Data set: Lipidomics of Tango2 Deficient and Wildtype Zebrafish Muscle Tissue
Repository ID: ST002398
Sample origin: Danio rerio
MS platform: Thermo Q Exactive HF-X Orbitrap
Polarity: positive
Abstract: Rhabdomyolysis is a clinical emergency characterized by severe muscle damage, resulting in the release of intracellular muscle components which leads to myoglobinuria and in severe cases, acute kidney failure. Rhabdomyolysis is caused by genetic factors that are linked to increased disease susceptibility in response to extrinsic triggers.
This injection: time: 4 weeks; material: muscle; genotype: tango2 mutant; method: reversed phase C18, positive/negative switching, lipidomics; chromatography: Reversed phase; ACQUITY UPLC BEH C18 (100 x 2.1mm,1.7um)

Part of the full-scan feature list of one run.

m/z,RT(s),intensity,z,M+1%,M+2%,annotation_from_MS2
791.5682,616,1.5e7,-,-,-,
1537.1948,616,1.4e7,1,80,43,
513.5375,618,6.9e8,1,35,6,
746.5701,618,3.7e8,1,46,11,C41H80NO8P [M+H]+
271.3126,618,3.5e8,1,19,2,
553.5300,618,2.1e8,1,37,7,
1068.0975,618,1.7e8,1,69,25,
537.5563,618,1.6e8,1,35,6,
1084.0711,618,9.1e7,1,68,25,
495.5268,618,7.9e7,1,37,8,
531.5480,618,7.4e7,1,35,7,
796.5851,618,5.6e7,-,-,-,C45H83NO8P+
512.5313,618,4.3e7,-,-,-,
289.3231,618,3.8e7,1,18,-,
1067.0929,618,3.3e7,-,-,-,
270.3064,618,2.4e7,-,-,-,
601.5195,618,2.2e7,1,41,-,C39H69O4+
483.5267,618,1.6e7,1,36,-,
1062.0902,618,1.5e7,1,71,-,
259.3127,618,1.5e7,-,-,-,
1499.1777,618,1.5e7,1,83,-,
552.5240,618,1.4e7,-,-,-,
569.5041,618,1.4e7,1,34,-,
1083.0655,618,1.2e7,-,-,-,
772.5855,619,2.8e8,1,48,14,C43H82NO8P [M+H]+
536.5529,619,2.1e7,-,-,-,
962.6635,620,1.5e7,1,67,23,
717.5911,622,2.5e7,-,-,-,
814.5961,622,2.5e7,1,49,-,C45H85NO9P+
692.5591,622,2.3e7,1,42,15,PC O-30:0; C38H78NO7P [M+H]+
623.3864,622,1.9e7,1,44,-,
750.5435,622,1.6e7,1,43,-,
766.5387,623,9.7e7,1,47,21,C43H77NO8P+
768.5906,623,8.5e7,1,46,13,
625.5194,623,5.8e7,1,48,-,C41H69O4+
794.6065,623,4.1e7,1,51,-,C46H84NO7P [M+H]+
806.6068,623,3.4e7,1,53,-,C47H84NO7P [M+H]+
653.5496,623,9.7e6,1,43,-,
860.6169,624,2.4e8,1,55,-,
718.5738,624,1.4e7,1,52,-,
840.6104,626,4.6e7,1,57,16,
792.5540,626,3.5e7,-,-,-,
798.6009,626,3.4e7,1,50,16,C45H85NO8P+
742.5752,626,1.1e7,1,56,-,
882.5984,626,9.6e6,1,68,-,
834.6015,627,3.7e9,1,54,17,PC 40:6; C48H84NO8P [M+H]+
856.5832,627,1.4e8,1,52,17,C48H84NO8P [M+Na]+
1668.1964,627,7.8e7,1,100,62,
872.5574,627,3.2e7,1,55,20,C48H84KNO8P+
818.6062,627,2.8e7,1,49,-,PC O-40:7; C48H84NO7P [M+H]+
1606.1823,627,1.5e7,1,74,47,
797.5088,627,1.0e7,1,57,-,
810.6012,628,1.4e8,1,53,14,PC 38:4; C46H84NO8P [M+H]+
822.6012,628,1.0e8,1,52,16,C47H85NO8P+
668.6187,628,2.6e7,1,42,10,C41H82NO5+
1545.1612,628,2.1e7,1,78,49,
570.5475,630,2.5e8,1,39,8,
711.5666,630,2.4e8,1,40,11,
1422.1268,630,3.3e7,1,93,39,
733.5496,630,2.8e7,-,-,-,
710.5607,630,1.6e7,-,-,-,
569.5411,630,1.5e7,-,-,-,
862.6290,631,7.5e7,1,55,16,PC 42:6; C50H88NO8P [M+H]+
724.5278,631,1.9e7,1,41,-,C41H75NO7P+
701.6187,631,9.6e6,-,-,-,
744.5906,632,5.3e7,1,45,-,
792.5912,632,2.9e7,1,46,-,
770.6058,632,1.3e7,1,43,-,
663.4541,634,3.1e9,1,46,11,
607.3914,634,7.8e8,1,42,10,
551.3288,634,3.6e8,1,37,7,
1342.9284,634,3.1e8,1,93,46,
495.2661,634,3.0e8,1,33,6,
1325.9018,634,1.1e8,1,92,41,
439.2034,634,1.1e8,1,26,5,C26H32O4P+
721.5073,634,8.8e7,1,30,40,
685.4358,634,8.6e7,1,44,10,
764.5744,634,8.4e7,1,53,18,
327.0781,634,7.0e7,1,17,-,
680.4801,634,6.9e7,1,42,11,
701.4098,634,4.3e7,1,44,15,
736.5073,634,4.1e7,1,54,21,
383.1399,634,4.1e7,1,28,-,
1347.8822,634,3.6e7,1,93,47,
722.5258,634,3.5e7,-,-,-,
1331.9100,634,2.3e7,-,-,-,
708.5147,634,2.0e7,1,55,-,
707.4911,634,1.8e7,-,-,-,
251.0468,634,1.3e7,1,13,-,
828.6118,635,1.4e8,1,50,14,
750.5593,635,5.1e7,1,57,14,
854.6273,636,1.9e8,1,55,14,
750.6011,636,2.5e7,1,47,-,
818.5693,636,2.0e7,1,56,-,
836.5460,636,1.6e7,1,57,-,
677.5500,636,1.2e7,1,46,-,
814.5359,638,3.7e7,1,55,12,
776.6166,638,2.2e7,1,47,-,
740.5781,638,1.2e7,-,-,-,
734.5696,639,3.0e9,1,44,11,
792.5539,639,8.1e8,1,51,14,
651.5348,639,4.0e8,1,46,11,
1584.1015,639,8.0e7,1,101,51,
756.5522,639,5.1e7,1,48,-,
1526.1137,639,4.8e7,1,105,43,
772.5257,639,1.3e7,1,47,22,
1558.1368,639,9.8e6,1,63,42,
1494.1485,640,5.1e8,1,92,43,
810.6009,640,3.4e8,1,49,-,C46H84NO8P [M+H]+
1468.1329,640,1.3e8,1,87,45,
1552.1322,640,8.1e7,1,95,48,
794.6062,640,7.5e7,1,55,15,
837.6193,640,4.3e7,1,30,-,
1574.1086,640,1.1e7,1,122,68,
760.5854,642,6.2e9,1,46,12,PC 34:1; C42H82NO8P [M+H]+
1520.1642,642,5.8e8,1,96,48,
1546.1796,642,8.0e7,1,93,47,
1570.1815,642,5.4e7,1,83,53,
1596.1979,642,1.6e7,1,76,42,
1516.1306,642,1.1e7,1,88,96,
798.5400,643,3.7e7,1,44,19,
1542.1483,643,2.4e7,1,85,107,
782.5674,644,1.5e8,1,48,-,C42H82NNaO8P+
766.5934,644,4.2e7,1,41,-,
723.4933,644,1.1e7,1,47,-,
550.6291,646,1.7e8,1,41,8,
520.5093,646,2.9e7,1,36,-,Cer 34:1;O2; C34H67NO3 [M+H-H2O]+
264.2687,646,1.2e7,-,-,-,
560.5017,646,1.0e7,-,-,-,
731.6072,647,5.8e7,1,42,11,C41H84N2O6P+
750.5443,647,2.8e7,1,52,-,C43H77NO7P+
818.6055,647,1.7e7,1,48,-,PC O-40:7; C48H84NO7P [M+H]+
780.5540,647,1.2e7,1,51,-,
812.6169,649,2.1e8,1,52,13,PC 38:3; C46H86NO8P [M+H]+
645.5455,649,1.2e7,1,40,-,
848.6169,650,6.6e7,1,56,16,C49H86NO8P [M+H]+
639.4965,650,4.0e7,1,46,11,
613.4807,650,2.2e7,1,46,11,
335.2581,650,2.0e7,1,25,-,C21H35O3+
1573.2014,650,1.6e7,1,50,24,
591.4988,650,1.3e7,1,40,-,
608.5254,650,1.2e7,1,55,20,
573.4884,650,1.1e7,1,43,14,
786.6016,651,1.7e9,1,48,13,PC 36:2; C44H84NO8P [M+H]+
808.5836,651,7.6e7,1,47,-,
617.5143,651,2.9e7,1,44,8,C39H69O5+
634.5411,651,2.2e7,1,55,-,
792.6089,651,2.1e7,1,52,-,
599.5039,651,2.1e7,1,44,9,
964.6792,651,1.6e7,1,69,25,
824.5571,651,1.4e7,1,45,18,
339.2895,651,1.4e7,1,22,-,
794.5687,653,1.7e7,1,48,-,
820.6222,654,1.7e8,1,53,17,PC O-40:6; C48H86NO7P [M+H]+
768.5545,654,1.4e8,1,48,20,
627.5351,654,9.1e7,1,45,11,
577.5195,654,3.9e7,1,41,9,C37H69O4+
718.5387,654,3.8e7,1,47,13,
790.5360,654,1.4e7,1,43,-,
862.6327,657,6.6e7,1,55,-,C50H88NO8P [M+H]+
663.4957,657,1.8e7,1,45,-,
777.6109,657,1.5e7,1,15,-,
796.6227,657,1.5e7,1,56,13,
658.5412,657,1.4e7,1,48,13,
641.5151,657,1.1e7,1,46,15,
836.6172,658,6.8e8,1,55,17,
537.5359,658,8.4e7,1,39,7,
282.2793,658,4.2e7,1,18,-,
858.5990,658,2.7e7,1,52,-,
842.6271,658,1.5e7,1,58,-,
802.6293,658,1.2e7,1,45,-,
281.2953,658,1.1e7,-,-,-,
990.6958,659,2.2e8,1,70,24,
558.5246,659,1.0e7,-,-,-,
776.5597,660,1.3e8,1,53,-,C45H79NO7P+
798.5418,660,1.5e7,1,47,-,
806.5700,662,2.0e7,1,52,-,C46H81NO8P+
635.5405,662,1.5e7,1,49,-,
665.5508,662,1.1e7,1,47,-,
774.6016,663,6.4e8,1,48,13,
748.5859,663,3.1e8,1,47,12,C41H82NO8P [M+H]+
744.5545,663,5.0e7,1,47,-,C41H79NO8P+
603.5353,663,4.6e7,1,43,-,
824.6169,663,1.4e7,1,52,-,C47H87NO8P+
797.5860,663,1.2e7,-,-,-,
718.5749,663,1.2e7,1,44,-,PC O-32:1; C40H80NO7P [M+H]+
836.5459,663,1.0e7,-,-,-,
744.5913,664,5.3e7,1,45,-,
888.6490,669,4.4e7,1,60,20,C52H91NO8P+
778.5753,669,4.2e7,1,44,10,C45H81NO7P+
637.5566,669,1.7e7,1,53,-,
794.5707,670,2.0e8,1,49,18,
746.6066,670,1.3e8,1,46,10,
653.5513,670,1.2e8,1,46,12,
862.6334,670,9.0e7,1,56,23,C50H88NO8P [M+H]+
720.5910,670,4.7e7,1,44,12,
796.6226,670,2.5e7,1,52,14,
696.6510,670,2.3e7,1,48,13,
816.5530,670,1.9e7,1,49,14,
1588.1333,670,1.0e7,1,95,58,
